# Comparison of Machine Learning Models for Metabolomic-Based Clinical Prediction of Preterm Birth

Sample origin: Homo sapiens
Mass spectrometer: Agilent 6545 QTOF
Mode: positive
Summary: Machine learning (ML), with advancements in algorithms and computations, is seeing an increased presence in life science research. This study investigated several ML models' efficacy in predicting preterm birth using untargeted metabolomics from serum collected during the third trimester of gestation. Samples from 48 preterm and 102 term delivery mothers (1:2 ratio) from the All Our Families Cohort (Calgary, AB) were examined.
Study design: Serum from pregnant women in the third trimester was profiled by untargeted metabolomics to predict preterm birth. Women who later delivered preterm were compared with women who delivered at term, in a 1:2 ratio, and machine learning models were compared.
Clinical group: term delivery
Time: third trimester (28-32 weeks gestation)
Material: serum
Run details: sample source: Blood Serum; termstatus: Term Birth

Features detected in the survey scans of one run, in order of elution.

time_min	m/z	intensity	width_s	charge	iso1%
2.18	101.060	7.9e2	5	-	-
2.18	167.056	7.0e2	6	-	-
2.18	203.089	5.5e2	5	-	-
2.19	90.008	6.4e2	85	-	-
2.20	186.074	7.8e2	6	-	-
2.20	201.073	4.9e2	12	-	-
2.20	240.084	9.8e2	7	-	-
2.20	132.053	6.8e2	6	-	-
2.21	320.095	9.5e2	6	-	-
2.21	99.044	1.5e3	5	-	-
2.21	247.049	1.3e3	5	-	-
2.21	267.133	9.3e2	6	-	-
2.21	228.066	7.2e2	6	-	-
2.22	155.001	2.2e3	5	-	-
2.22	124.028	1.5e3	5	-	-
2.22	98.518	8.8e2	6	-	-
2.22	299.046	5.2e2	3	-	-
2.23	139.036	1.6e3	7	-	-
2.23	168.065	5.9e2	10	-	-
2.23	212.000	5.3e2	4	-	-
2.23	157.047	2.1e3	6	-	-
2.24	183.063	5.5e2	14	-	-
2.25	204.123	8.0e2	5	-	-
2.25	216.196	6.0e2	7	-	-
2.25	193.045	5.7e2	6	-	-
2.25	98.060	5.5e2	5	-	-
2.26	275.110	5.2e2	8	-	-
2.27	113.060	5.4e2	5	-	-
2.27	247.129	5.9e2	6	-	-
2.31	228.969	6.1e2	25	-	-
2.31	237.112	5.3e2	4	-	-
2.31	164.920	7.0e2	25	-	-
2.33	156.063	1.8e3	5	-	-
2.34	149.021	6.8e2	7	-	-
2.35	155.068	6.4e2	6	-	-
2.35	334.173	4.6e2	7	-	-
2.37	142.939	5.0e2	40	-	-
2.38	305.085	6.9e2	8	-	-
2.38	164.032	1.3e3	4	-	-
2.42	224.089	6.5e2	8	-	-
2.42	229.104	6.5e2	17	-	-
2.42	104.008	6.3e2	60	-	-
2.43	275.110	5.5e2	8	-	-
2.43	209.092	2.4e3	6	1	15
2.43	215.053	1.7e3	10	-	-
2.43	111.091	1.0e3	4	-	-
2.44	136.075	8.2e2	5	-	-
2.44	227.186	1.5e3	7	-	-
2.44	202.144	1.0e3	6	-	-
2.45	216.123	5.8e2	6	-	-
2.45	282.120	5.0e2	7	-	-
2.46	152.068	1.1e3	7	-	-
2.46	163.034	2.9e3	5	-	-
2.46	203.023	5.2e2	5	-	-
2.47	168.063	8.2e2	6	-	-
2.47	201.073	8.1e2	6	-	-
2.47	234.133	2.0e3	8	-	-
2.48	243.083	1.7e3	9	-	-
2.49	247.105	6.3e2	14	-	-
2.50	226.105	5.1e2	9	-	-
2.50	169.047	1.8e3	6	-	-
2.51	225.123	1.9e3	8	-	-
2.51	172.096	1.4e3	10	-	-
2.51	260.149	5.1e2	9	-	-
2.52	250.038	6.6e2	6	-	-
2.52	102.046	6.5e2	6	-	-
2.53	149.059	2.4e3	6	-	-
2.53	188.069	2.0e3	5	-	-
2.53	283.165	1.5e3	12	-	-
2.53	77.039	1.3e3	5	-	-
2.53	93.070	7.9e2	6	-	-
2.53	105.069	6.7e2	6	-	-
2.53	118.065	4.6e2	5	-	-
2.53	296.080	4.6e2	6	-	-
2.53	210.050	2.1e3	5	-	-
2.54	107.049	3.1e3	6	-	-
2.54	185.079	2.7e3	12	-	-
2.54	91.054	1.6e3	5	-	-
2.54	239.089	5.9e2	7	-	-
2.54	191.079	5.5e2	7	-	-
2.54	189.072	5.4e2	5	-	-
2.55	306.150	1.2e3	29	-	-
2.55	175.107	1.0e3	7	-	-
2.57	328.138	1.0e3	15	-	-
2.57	98.060	8.6e2	6	-	-
2.58	273.094	5.7e2	10	-	-
2.60	118.046	1.0e3	5	-	-
2.60	87.081	1.0e3	5	-	-
2.60	215.089	4.6e2	5	-	-
2.60	189.043	3.1e3	5	-	-
2.60	92.536	1.2e3	5	-	-
2.60	221.089	5.3e2	9	-	-
2.61	229.068	7.8e2	14	-	-
2.62	224.089	1.1e3	6	-	-
2.62	113.059	5.4e2	6	-	-
2.63	222.127	5.6e2	8	-	-
2.64	199.058	2.1e3	6	-	-
2.64	187.058	8.0e2	7	-	-
2.64	215.125	5.6e2	3	-	-
2.64	221.126	1.0e3	4	-	-
2.64	184.028	9.7e2	6	-	-
2.65	90.028	8.1e2	5	-	-
2.65	240.101	5.9e2	9	-	-
2.65	211.058	5.7e2	12	-	-
2.66	173.081	1.3e3	8	-	-
2.66	158.118	1.1e3	5	-	-
2.66	191.068	5.4e2	6	-	-
2.67	204.123	8.0e2	5	-	-
2.68	212.035	5.1e2	6	-	-
2.69	90.091	2.8e3	8	-	-
2.69	114.092	1.6e3	7	-	-
2.70	285.178	1.9e3	5	-	-
2.70	125.071	2.0e3	5	-	-
2.71	152.069	5.4e2	15	-	-
2.72	128.951	1.1e3	250	-	-
2.72	190.143	6.1e2	4	-	-
2.73	170.081	1.4e3	6	-	-
2.73	169.084	9.2e2	9	-	-
2.73	193.046	5.4e2	13	-	-
2.74	180.101	6.3e2	4	-	-
2.74	193.066	5.4e2	9	-	-
2.75	186.074	1.1e3	5	-	-
2.75	326.243	6.9e2	5	-	-
2.76	187.094	1.2e3	6	-	-
2.76	139.076	1.1e3	5	-	-
2.76	217.104	6.2e2	5	-	-
2.77	97.065	4.7e2	9	-	-
2.78	195.063	7.0e2	5	-	-
2.78	279.131	4.6e2	10	-	-
2.78	125.060	1.2e3	5	-	-
2.78	146.041	5.7e2	5	-	-
2.78	96.960	5.6e2	157	-	-
2.79	120.531	8.6e2	5	-	-
2.80	295.128	6.0e2	6	-	-
2.81	334.173	1.5e3	5	-	-
2.81	205.095	8.1e2	5	-	-
2.81	164.068	1.0e3	6	-	-
2.82	307.162	1.7e3	4	-	-
2.82	240.084	8.7e2	6	-	-
2.82	224.127	7.1e2	7	-	-
2.82	239.089	6.5e2	5	-	-
2.83	185.042	7.8e2	5	-	-
2.83	202.144	3.2e3	4	1	12
2.83	321.141	2.9e3	5	1	13
2.83	299.159	1.3e3	5	-	-
2.83	269.149	6.5e2	8	-	-
2.84	216.123	1.9e3	3	-	-
2.84	147.053	9.2e2	5	-	-
2.84	123.092	1.1e3	29	-	-
2.85	185.079	2.0e3	6	-	-
2.85	320.157	1.4e3	5	-	-
2.86	224.090	1.2e3	6	-	-
2.86	207.088	2.0e3	4	-	-
2.86	84.959	1.9e3	185	-	-
2.86	221.089	5.6e2	7	-	-
2.86	130.065	4.9e2	17	-	-
2.87	171.063	2.2e3	5	-	-
2.88	217.087	8.1e2	3	-	-
2.89	215.089	1.3e3	4	-	-
2.89	289.125	5.2e2	6	-	-
2.89	230.073	4.5e2	4	-	-
2.89	167.068	2.0e3	5	-	-
2.89	81.521	9.6e2	55	-	-
2.89	212.128	4.9e2	13	-	-
2.89	152.107	4.8e2	4	-	-
2.90	244.154	1.3e3	3	-	-
2.90	200.071	4.7e2	3	-	-
2.90	319.139	6.7e2	5	-	-
2.91	302.147	1.9e3	3	1	14
2.91	186.956	7.9e2	115	-	-
2.91	437.311	5.4e2	3	-	-
2.91	229.104	2.9e3	12	1	18
2.92	290.158	5.2e2	4	-	-
2.93	102.091	2.5e3	4	-	-
2.93	209.078	1.0e3	6	-	-
2.93	194.079	7.6e2	5	-	-
2.94	305.066	1.6e3	4	-	-
2.94	155.069	5.7e2	11	-	-
2.94	243.083	2.1e3	6	-	-
2.94	268.153	5.6e2	5	-	-
2.95	164.068	1.5e3	5	-	-
2.95	185.173	1.1e3	4	-	-
2.95	126.091	5.0e2	4	-	-
2.95	172.132	4.8e2	4	-	-
2.95	117.039	2.1e3	4	-	-
2.96	279.074	2.9e3	4	-	-
2.96	219.054	2.0e3	4	-	-
2.96	212.149	1.0e3	4	-	-
2.96	233.077	6.0e2	4	-	-
2.96	133.051	5.3e2	3	-	-
2.96	107.541	5.1e2	4	-	-
2.96	87.028	4.8e2	3	-	-
2.97	138.053	3.0e3	4	-	-
2.97	125.107	1.9e3	5	-	-
2.97	116.070	3.2e3	4	-	-
2.97	273.094	1.4e3	4	-	-
2.97	188.032	6.9e2	4	-	-
2.97	159.089	4.8e2	5	-	-
2.98	181.047	1.8e3	5	-	-
2.98	379.711	1.6e3	3	2	38
2.98	108.081	6.0e2	5	-	-
2.99	395.178	7.2e2	4	-	-
2.99	228.120	2.6e3	3	-	-
3.00	180.063	8.0e2	9	-	-
3.00	176.069	5.6e2	4	-	-
3.00	242.100	5.2e2	6	-	-
3.00	195.063	4.7e2	6	-	-
3.00	231.084	1.8e3	4	-	-
3.01	245.099	2.3e3	4	-	-
3.01	437.311	1.4e3	4	1	27
3.01	91.504	4.6e2	5	-	-
3.02	147.031	1.1e3	61	-	-
3.02	111.044	6.8e2	4	-	-
3.02	207.024	6.1e2	6	-	-
3.02	289.125	7.0e2	6	-	-
3.02	121.521	5.3e2	3	-	-
3.03	167.013	4.6e2	63	-	-
3.03	249.064	4.5e2	4	-	-
3.03	173.079	1.8e3	4	-	-
3.03	211.144	9.7e2	4	-	-
3.03	305.120	6.1e2	6	-	-
3.04	232.154	1.2e3	3	-	-
3.04	146.118	7.2e2	4	-	-
3.05	226.105	1.9e3	5	-	-
3.05	238.107	8.4e2	4	-	-
3.05	192.063	8.4e2	4	-	-
3.05	110.060	6.5e2	10	-	-
3.06	218.138	4.6e2	3	-	-
3.06	167.068	1.5e3	5	-	-
3.06	257.149	8.1e2	5	-	-
3.06	254.100	6.3e2	4	-	-
3.07	334.111	5.4e2	2	-	-
3.07	168.064	3.2e3	5	-	-
3.07	257.099	2.3e3	5	-	-
3.07	451.105	1.6e3	2	-	-
3.07	225.035	1.5e3	3	-	-
3.07	261.012	5.5e2	2	-	-
3.07	107.966	5.1e2	8	-	-
3.07	351.152	4.6e2	3	-	-
3.07	159.026	4.5e2	4	-	-
3.08	151.040	2.7e3	3	2	14
3.08	130.527	2.3e3	3	-	-
3.08	110.013	1.8e3	4	-	-
3.08	279.131	1.5e3	4	-	-
3.08	339.027	1.4e3	3	-	-
3.08	156.037	1.3e3	3	-	-
3.08	293.146	1.1e3	3	-	-
3.08	90.976	1.1e3	4	-	-
3.08	337.173	1.0e3	5	-	-
3.08	176.073	9.4e2	5	-	-
3.08	192.100	8.7e2	3	-	-
3.08	203.054	8.1e2	3	-	-
3.08	190.047	7.9e2	3	-	-
3.08	288.031	7.6e2	2	-	-
3.08	506.245	7.5e2	4	-	-
3.08	138.513	6.2e2	3	-	-
3.08	233.070	5.4e2	4	-	-
3.08	387.125	4.7e2	2	-	-
3.08	113.096	4.6e2	2	-	-
3.08	229.068	2.5e3	3	-	-
3.08	265.024	1.0e3	4	-	-
3.08	215.089	9.1e2	6	-	-
3.08	95.086	5.8e2	4	-	-
3.08	207.060	5.3e2	3	-	-
3.08	409.243	5.0e2	4	-	-
3.09	319.162	2.9e3	16	1	19
3.09	239.089	1.9e3	3	-	-
3.09	376.232	6.0e2	3	-	-
3.09	163.034	5.9e2	5	-	-
3.09	195.063	5.4e2	3	-	-
3.10	132.004	2.8e3	185	-	-
3.10	169.097	5.3e2	3	-	-
3.11	144.102	1.2e3	3	-	-
3.12	244.190	6.8e2	3	-	-
3.12	259.115	6.4e2	5	-	-
3.12	194.117	4.9e2	39	-	-
3.13	175.097	6.3e2	4	-	-
3.13	263.080	9.5e2	3	-	-
3.14	152.128	4.7e2	5	-	-
3.15	87.028	8.8e2	5	-	-
3.15	124.076	6.6e2	3	-	-
3.15	133.051	6.1e2	4	-	-
3.15	243.083	2.9e3	5	-	-
3.15	199.058	1.4e3	5	-	-
3.15	107.542	1.1e3	5	-	-
3.15	263.136	5.4e2	3	-	-
3.15	135.101	5.1e2	4	-	-
3.15	144.081	5.0e2	7	-	-
3.16	205.045	5.3e2	3	-	-
3.16	224.090	1.6e3	8	-	-
3.17	183.064	2.6e3	7	-	-
3.17	158.002	1.0e3	146	-	-
3.17	225.121	7.6e2	3	-	-
3.17	178.122	6.7e2	20	-	-
3.17	332.206	6.5e2	3	-	-
3.17	471.230	6.4e2	3	-	-
3.18	156.102	6.7e2	4	-	-
3.18	242.100	8.8e2	5	-	-
3.18	152.107	8.2e2	4	-	-
3.18	149.058	6.7e2	4	-	-
3.19	213.073	2.5e3	5	-	-
3.20	193.084	1.5e3	3	-	-
3.20	176.128	6.2e2	4	-	-
3.20	243.184	5.3e2	4	-	-
3.21	146.118	9.1e2	3	-	-
3.21	126.091	7.6e2	4	-	-
3.21	100.112	7.4e2	5	-	-
3.21	168.101	5.3e2	19	-	-
3.21	239.031	6.9e2	4	-	-
3.21	142.086	5.0e2	6	-	-
3.22	380.253	7.6e2	3	-	-
3.24	208.095	2.6e3	9	-	-
3.24	143.071	2.3e3	4	-	-
3.24	214.143	6.0e2	5	-	-
3.24	269.149	5.4e2	4	-	-
3.24	266.100	5.2e2	3	-	-
3.24	165.053	9.1e2	3	-	-
3.26	268.115	2.5e3	5	1	14
3.26	153.052	5.4e2	4	-	-
3.26	160.957	5.4e2	194	-	-
3.26	237.084	1.2e3	3	-	-
3.26	276.143	1.0e3	3	-	-
3.26	182.139	8.3e2	3	-	-
3.26	222.145	5.4e2	3	-	-
3.27	140.107	3.0e3	3	-	-
3.27	175.034	1.0e3	4	-	-
3.27	491.656	6.8e2	3	2	43
3.27	221.090	6.2e2	4	-	-
3.27	231.053	4.7e2	5	-	-
3.27	165.112	2.2e3	3	-	-
3.27	220.146	1.3e3	3	-	-
3.27	335.156	7.2e2	6	-	-
3.27	196.095	6.8e2	13	-	-
3.27	249.064	6.1e2	3	-	-
3.27	103.075	5.4e2	3	-	-
3.27	102.033	5.2e2	2	-	-
3.28	164.068	7.5e2	7	-	-
3.29	185.115	1.7e3	3	-	-
3.29	189.075	1.1e3	5	-	-
3.30	309.180	6.3e2	4	-	-
3.31	250.105	1.5e3	4	-	-
3.31	276.180	7.3e2	3	-	-
3.31	194.079	1.1e3	3	-	-
3.31	142.976	6.9e2	34	-	-
3.32	209.078	3.0e3	5	1	11
3.32	191.092	1.6e3	3	-	-
3.32	152.107	1.3e3	4	-	-
3.32	225.073	2.0e3	7	-	-
3.32	187.077	5.9e2	3	-	-
3.32	222.112	4.7e2	13	-	-
3.33	197.128	4.7e2	3	-	-
3.33	283.165	2.1e3	11	-	-
3.33	195.074	8.8e2	4	-	-
3.34	192.099	4.8e2	3	-	-
3.34	582.298	2.8e3	3	1	25
3.34	173.018	2.7e3	3	-	-
3.34	199.058	1.8e3	4	-	-
3.34	182.079	1.6e3	3	-	-
3.34	111.080	9.2e2	14	-	-
3.34	151.036	6.4e2	3	-	-
3.34	115.076	5.8e2	9	-	-
3.34	273.130	5.5e2	6	-	-
3.35	145.086	1.8e3	3	-	-
3.35	61.007	9.9e2	47	-	-
3.35	167.068	9.6e2	4	-	-
3.35	173.065	8.8e2	3	-	-
3.35	103.528	8.6e2	3	-	-
3.35	183.101	7.8e2	4	-	-
3.36	167.997	1.7e3	3	-	-
3.36	363.132	1.5e3	2	1	25
3.36	109.064	1.2e3	3	-	-
3.36	293.090	7.8e2	4	-	-
3.36	391.130	7.7e2	2	-	-
3.36	98.975	5.9e2	3	-	-
3.36	167.004	5.8e2	3	-	-
3.36	378.199	5.6e2	2	-	-
3.36	357.089	5.3e2	3	-	-
3.36	201.044	4.9e2	3	-	-
3.36	129.038	4.8e2	3	-	-
3.36	263.020	4.7e2	2	-	-
3.36	245.099	4.6e2	7	-	-
3.36	351.151	1.0e3	5	-	-
3.36	464.235	8.8e2	5	-	-
3.36	228.123	7.8e2	6	-	-
3.36	124.007	6.3e2	4	-	-
3.36	324.142	5.3e2	3	-	-
3.36	105.015	5.3e2	4	-	-
3.36	114.970	4.6e2	3	-	-
3.37	432.209	2.5e3	5	1	22
3.37	334.173	1.2e3	3	-	-
3.37	277.116	1.1e3	6	-	-
3.37	57.069	9.2e2	4	-	-
3.37	242.070	8.3e2	4	-	-
3.37	124.042	6.9e2	4	-	-
3.37	289.125	5.9e2	6	-	-
3.37	237.110	5.0e2	5	-	-
3.37	420.210	4.6e2	4	-	-
3.37	367.183	2.3e3	5	1	15
3.37	275.085	1.4e3	3	-	-
3.37	269.030	5.9e2	5	-	-
